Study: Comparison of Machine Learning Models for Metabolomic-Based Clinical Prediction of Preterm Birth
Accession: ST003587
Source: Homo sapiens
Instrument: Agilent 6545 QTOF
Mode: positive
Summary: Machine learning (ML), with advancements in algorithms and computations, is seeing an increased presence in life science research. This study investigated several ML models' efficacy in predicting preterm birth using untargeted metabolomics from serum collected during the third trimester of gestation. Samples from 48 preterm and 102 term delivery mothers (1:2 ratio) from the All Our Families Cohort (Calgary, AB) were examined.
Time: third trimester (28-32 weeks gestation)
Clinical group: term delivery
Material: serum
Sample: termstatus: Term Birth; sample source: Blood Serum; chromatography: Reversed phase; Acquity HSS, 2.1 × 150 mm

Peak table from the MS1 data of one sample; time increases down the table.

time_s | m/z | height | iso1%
454 | 481.814 | 9.4e2 | -
454 | 447.255 | 1.2e3 | 35
454 | 593.385 | 1.1e3 | 43
454 | 451.228 | 9.7e2 | 26
455 | 393.187 | 2.9e3 | 25
455 | 462.780 | 1.9e3 | -
455 | 374.226 | 1.8e3 | -
455 | 219.135 | 1.1e3 | -
455 | 302.213 | 4.0e3 | 16
455 | 396.741 | 1.5e3 | -
455 | 572.845 | 8.6e2 | -
455 | 68.993 | 1.8e3 | -
456 | 259.093 | 1.3e3 | -
456 | 136.059 | 8.7e2 | -
457 | 261.107 | 3.5e3 | -
457 | 148.562 | 2.2e3 | -
457 | 199.132 | 1.7e3 | -
457 | 405.250 | 1.2e3 | 25
457 | 139.111 | 1.1e3 | -
457 | 91.054 | 9.5e2 | -
457 | 255.090 | 8.8e2 | -
457 | 423.197 | 3.0e3 | 20
457 | 289.177 | 2.0e3 | 19
457 | 128.049 | 8.3e2 | -
457 | 207.135 | 6.3e3 | -
458 | 301.140 | 1.2e3 | -
458 | 304.283 | 1.0e3 | -
459 | 288.289 | 3.8e3 | 19
459 | 367.171 | 1.3e3 | 27
459 | 61.007 | 8.5e2 | -
459 | 335.182 | 5.0e3 | 16
459 | 421.182 | 4.1e3 | 17
459 | 132.003 | 2.4e3 | -
459 | 409.218 | 4.8e3 | 17
459 | 505.333 | 2.1e3 | -
459 | 172.169 | 1.3e3 | -
459 | 245.097 | 9.9e2 | -
460 | 133.557 | 1.1e3 | -
460 | 425.242 | 9.5e2 | -
460 | 244.263 | 5.8e3 | 12
